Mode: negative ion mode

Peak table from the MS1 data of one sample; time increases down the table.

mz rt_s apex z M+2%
358.865 571 6.5e4 - -
421.081 571 6.3e4 - -
329.016 571 6.2e4 - -
520.066 571 5.1e4 - -
359.074 571 4.9e4 - -
247.047 571 4.3e4 - -
348.064 571 5.5e5 - -
88.012 571 3.5e5 - -
565.038 571 2.5e5 - -
534.080 573 9.7e4 - -
419.011 573 7.9e4 - -
506.055 573 6.1e4 - -
657.129 573 4.3e4 - -
503.084 573 4.0e4 - -
635.148 574 3.2e5 1 9
490.096 574 1.0e5 1 -
328.060 574 5.1e5 - -
482.110 574 4.0e5 1 -
272.090 574 3.1e5 - -
407.065 574 3.1e5 - -
441.072 574 1.9e5 - -
614.168 576 7.8e4 - -
481.102 576 7.4e4 - -
408.060 576 2.5e5 - -
288.067 577 7.2e4 - -
613.164 577 4.4e5 - -
104.036 577 4.2e5 - -
390.082 577 4.2e5 1 -
197.007 577 3.8e5 - -
103.004 577 3.3e5 - -
311.063 577 3.0e5 - -
332.063 577 2.0e5 - -
309.082 577 1.7e5 - -
521.133 577 1.6e5 - -
551.073 578 4.9e4 - -
369.058 579 4.2e5 - -
308.082 579 2.9e5 - -
374.054 579 1.6e5 - -
353.037 579 1.5e5 - -
409.100 579 1.4e5 - -
321.047 579 1.4e5 - -
304.069 579 1.2e5 - -
665.178 580 5.1e5 1 7
687.163 580 4.2e4 - -
142.999 580 4.8e5 - -
74.025 580 4.7e5 - -
165.020 580 3.7e5 - -
489.070 580 2.5e5 1 -
362.027 580 1.5e5 - -
265.021 580 1.4e5 - -
345.029 580 1.1e5 - -
377.044 580 1.1e5 - -
231.052 580 1.0e5 - -
330.981 580 9.8e4 - -
536.129 581 1.4e5 1 -
344.049 581 6.6e4 - -
367.029 581 6.4e4 - -
391.000 581 6.4e4 - -
146.040 582 4.4e5 - -
88.988 582 2.2e5 - -
73.030 582 1.9e5 - -
149.046 582 1.9e5 - -
320.063 582 1.3e5 - -
489.144 582 9.6e4 1 -
330.117 582 8.8e4 - -
348.048 582 8.1e4 - -
488.074 583 4.0e4 - -
535.127 583 4.6e5 - -
344.061 583 2.6e5 - -
894.230 583 2.1e5 - -
72.993 583 1.9e5 - -
322.079 583 1.8e5 - -
130.999 583 1.3e5 - -
233.031 583 1.1e5 - -
556.108 583 1.0e5 - -
350.881 583 8.6e4 - -
566.116 583 7.5e4 - -
380.066 583 7.2e4 - -
462.078 583 5.9e4 - -
168.029 585 2.8e5 - -
175.008 585 2.4e5 - -
175.075 585 2.2e5 - -
200.025 585 1.6e5 - -
279.054 585 1.4e5 - -
245.063 585 1.2e5 1 -
438.071 585 8.3e4 - -
340.062 585 8.3e4 - -
382.064 585 8.0e4 - -
533.116 585 7.7e4 - -
276.073 585 6.4e4 - -
359.226 585 6.0e4 - -
505.145 586 2.1e5 1 -
893.229 586 5.3e5 - -
323.063 586 4.9e5 - -
358.092 586 4.7e5 1 -
78.959 586 4.0e5 - -
193.036 586 3.8e5 - -
329.113 586 3.6e5 - -
147.044 586 2.7e5 - -
337.042 586 2.6e5 - -
717.194 586 2.1e5 - -
242.080 586 2.0e5 - -
278.999 586 2.0e5 - -
152.012 586 1.9e5 - -
372.039 586 1.6e5 - -
139.004 586 1.3e5 - -
265.021 586 1.2e5 - -
240.052 586 1.1e5 - -
507.081 586 1.0e5 - -
395.054 586 9.8e4 - -
315.082 586 7.6e4 - -
375.070 586 6.9e4 - -
309.048 586 5.9e4 - -
441.090 586 5.8e4 - -
122.986 588 2.5e5 - -
116.036 588 1.6e5 - -
275.041 588 9.0e4 - -
233.156 588 7.6e4 - -
280.036 588 6.6e4 - -
228.065 588 6.4e4 - -
273.006 588 5.2e4 - -
303.037 588 4.6e4 - -
174.960 589 5.2e5 - -
119.035 589 3.7e5 - -
318.053 589 3.3e5 - -
227.202 589 1.2e5 - -
238.979 589 1.2e5 - -
218.036 589 1.2e5 - -
369.069 589 8.9e4 - -
278.003 589 7.9e4 - -
230.987 589 7.8e4 - -
334.047 589 7.6e4 - -
261.073 590 3.2e5 1 -
130.051 590 3.0e5 - -
350.074 590 2.2e5 - -
265.057 590 2.2e5 - -
568.131 590 1.5e5 1 -
261.062 590 1.4e5 - -
96.978 590 1.2e5 - -
355.053 590 1.2e5 - -
138.020 590 1.1e5 - -
324.067 590 1.0e5 - -
256.237 590 9.5e4 - -
370.061 590 8.3e4 - -
122.025 590 7.1e4 - -
343.093 590 6.5e4 - -
244.986 590 6.3e4 - -
259.046 590 5.7e4 - -
551.121 590 5.3e4 1 -
429.049 590 5.1e4 - -
366.069 590 5.1e4 - -
112.041 592 7.5e4 - -
118.023 592 6.5e4 - -
361.060 592 6.1e4 - -
348.076 592 5.8e4 - -
220.179 592 5.8e4 - -
337.090 592 4.9e4 - -
293.052 592 4.6e4 - -
71.014 593 5.5e5 - -
98.025 593 2.2e5 - -
143.108 593 1.7e5 - -
550.118 593 1.6e5 - -
229.036 593 9.5e4 - -
208.986 593 8.6e4 - -
334.127 593 8.0e4 - -
95.962 593 6.9e4 - -
407.046 593 5.9e4 - -
303.018 593 5.1e4 - -
394.081 593 5.1e4 - -
661.159 593 4.8e4 - -
279.073 593 4.4e4 - -
367.241 593 4.4e4 - -
313.038 593 4.2e4 - -
706.142 595 1.8e5 - -
134.048 595 9.0e4 - -
200.025 595 8.7e4 - -
363.058 595 8.5e4 - -
211.002 595 7.8e4 - -
114.056 595 6.3e4 - -
309.047 595 6.2e4 - -
239.141 595 5.4e4 - -
308.064 595 3.9e4 - -
231.052 595 3.8e4 - -
175.037 596 3.6e5 - -
175.000 596 1.7e5 - -
300.050 596 1.6e5 - -
320.052 596 1.3e5 - -
460.078 596 1.0e5 - -
93.035 596 8.6e4 - -
237.125 596 8.3e4 - -
429.049 596 4.7e4 - -
455.086 596 4.7e4 - -
294.983 596 4.6e4 - -
288.976 596 4.1e4 - -
403.027 596 4.1e4 - -
249.026 596 4.0e4 - -
435.079 598 3.4e5 1 -
530.105 598 2.0e5 - -
302.053 598 1.6e5 - -
174.962 598 4.2e5 - -
397.070 598 8.8e4 - -
140.036 598 6.8e4 - -
280.984 598 5.6e4 - -
425.087 598 5.4e4 - -
344.980 598 4.9e4 - -
454.103 598 4.1e4 - -
376.042 599 4.7e5 - -
127.999 599 2.4e5 - -
355.025 599 2.2e5 1 -
702.124 599 1.8e5 - -
360.027 599 1.7e5 - -
170.999 599 1.6e5 - -
96.009 599 1.2e5 - -
130.088 599 8.6e4 - -
158.083 599 8.1e4 - -
448.105 599 7.7e4 - -
354.029 599 7.2e4 - -
106.023 599 7.1e4 - -
353.038 599 6.9e4 - -
406.045 599 6.6e4 - -
531.109 599 6.5e4 - -
235.047 599 4.6e4 - -
83.025 599 4.6e4 - -
388.072 599 4.3e4 - -
101.036 599 4.2e4 - -
463.055 599 3.9e4 - -
478.075 599 3.9e4 - -
479.095 601 4.9e4 - -
394.069 601 4.9e5 - -
369.022 601 3.0e5 1 -
365.003 601 2.9e5 1 -
248.984 601 1.9e5 - -
402.988 601 1.8e5 - -
526.087 601 1.4e5 1 -
354.074 601 1.4e5 - -
698.106 601 1.4e5 1 -
283.265 601 1.1e5 - -
541.035 601 9.5e4 - -
380.065 601 9.1e4 - -
493.065 601 7.1e4 - -
387.015 601 6.7e4 - -
672.090 601 5.9e4 - -
551.070 601 5.7e4 - -
407.007 601 5.7e4 - -
154.088 601 5.0e4 - -
254.250 601 4.8e4 - -
500.073 601 4.6e4 - -
235.171 601 4.2e4 - -
390.038 602 5.3e5 - -
537.016 602 2.7e5 - -
461.075 602 2.6e5 - -
515.035 602 1.6e5 1 -
538.980 602 5.0e4 - -
113.036 602 2.0e5 - -
191.011 602 1.4e5 - -
84.009 602 1.2e5 - -
192.989 602 1.2e5 - -
351.007 602 1.2e5 - -
709.033 602 9.8e4 - -
370.986 602 7.2e4 - -
366.967 602 7.2e4 - -
546.100 602 5.7e4 - -
449.075 602 5.5e4 - -
402.050 602 4.8e4 - -
424.056 602 4.6e4 - -
378.037 602 4.4e4 - -
505.065 602 4.0e4 - -
394.053 604 3.9e5 - -
177.004 604 3.0e5 - -
478.091 604 3.0e5 - -
495.081 604 2.2e5 1 -
598.038 604 2.2e5 1 -
371.020 604 2.1e5 - -
377.018 604 2.0e5 1 -
379.033 604 2.0e5 1 -
80.965 604 1.5e5 - -
477.070 604 1.3e5 - -
423.023 604 1.1e5 - -
334.048 604 1.0e5 - -
425.017 604 1.0e5 - -
487.101 604 1.0e5 - -
408.033 604 9.3e4 - -
462.079 604 9.0e4 - -
81.046 604 9.0e4 - -
527.107 604 8.6e4 - -
233.155 604 8.5e4 - -
557.032 604 8.5e4 - -
220.179 604 7.4e4 - -
346.032 604 7.3e4 - -
388.034 604 6.6e4 - -
350.011 604 6.2e4 - -
388.996 604 5.4e4 - -
529.086 604 4.6e4 - -
241.218 604 4.5e4 - -
549.021 604 4.5e4 - -
386.980 604 4.4e4 - -
525.091 604 4.1e4 - -
365.018 604 4.0e4 - -
267.073 605 1.3e5 1 -
382.081 605 1.2e5 - -
349.019 605 9.0e4 - -
523.076 605 5.3e4 - -
218.031 605 5.3e5 - -
110.025 605 4.7e5 - -
174.966 605 3.1e5 - -
205.000 605 1.4e5 - -
171.067 605 1.4e5 - -
330.047 605 1.3e5 - -
188.982 605 6.4e4 - -
319.032 605 6.2e4 - -
137.034 605 6.2e4 - -
185.083 605 6.1e4 - -
212.963 605 5.5e4 - -
494.083 605 4.8e4 - -
100.988 605 4.8e4 - -
242.177 605 4.8e4 - -
250.145 605 4.0e4 - -
511.076 605 3.9e4 - -
385.017 607 1.4e5 - -
249.062 607 1.1e5 - -
620.022 607 8.8e4 - -
447.992 607 8.2e4 - -
259.023 607 7.6e4 - -
367.077 607 7.4e4 - -
90.028 607 5.9e4 - -
341.027 607 4.6e4 - -
229.012 607 4.4e4 - -
309.047 607 3.8e4 - -
166.055 608 2.0e5 - -
346.057 608 1.6e5 - -
376.058 608 1.5e5 - -
382.049 608 1.0e5 - -
364.070 608 9.6e4 - -
144.067 608 5.9e4 - -
381.033 608 5.4e4 - -
141.020 608 5.1e4 - -
602.057 608 3.9e4 - -
323.016 609 5.7e4 - -
119.035 610 3.2e5 - -
279.054 610 1.2e5 - -
115.040 610 9.5e4 - -
137.025 610 9.4e4 - -
304.068 610 7.9e4 - -
624.041 610 7.2e4 - -
332.063 610 6.9e4 - -
200.025 610 6.5e4 - -
274.057 610 5.4e4 - -
359.062 610 4.2e4 - -
454.573 610 3.9e4 - -
335.044 611 4.1e5 1 -
453.016 611 6.5e4 - -
466.003 611 5.7e4 - -
389.034 611 1.3e5 - -
193.036 611 8.0e4 - -
190.950 611 7.5e4 - -
403.027 611 4.6e4 - -
273.039 611 4.3e4 - -
290.968 611 4.2e4 - -
640.036 611 3.9e4 - -
147.024 613 1.3e5 - -
407.045 613 8.6e4 - -
188.020 613 7.4e4 - -
137.034 613 5.3e4 - -
201.041 613 4.2e4 - -
294.050 613 4.1e4 - -
339.058 614 4.5e5 1 -
228.997 614 4.5e4 - -
71.014 616 4.9e5 - -
331.049 616 4.4e5 - -
323.030 616 1.6e5 - -
303.036 616 1.2e5 2 -
313.045 616 7.9e4 - -
158.083 616 6.5e4 - -
122.025 616 6.5e4 - -
385.090 616 5.6e4 - -
135.045 616 5.5e4 - -
201.017 616 5.4e4 - -
381.033 616 3.9e4 - -
367.238 616 3.9e4 - -
159.030 616 3.8e4 - -
346.047 617 1.4e5 - -
303.054 617 8.1e4 - -
387.068 617 2.9e5 - -
73.030 617 2.8e5 - -
100.012 617 1.2e5 - -
190.952 617 1.1e5 - -
129.016 617 8.0e4 - -
628.060 617 7.8e4 - -
330.053 617 7.6e4 - -
291.054 617 5.7e4 - -
103.040 617 5.7e4 - -
374.087 617 5.2e4 - -
804.094 617 5.1e4 - -
333.028 617 4.1e4 - -
185.119 617 3.8e4 - -
395.029 618 1.8e5 - -
364.058 618 1.5e5 - -
332.053 618 5.4e4 - -
613.144 619 2.4e5 1 -
258.039 619 1.3e5 - -
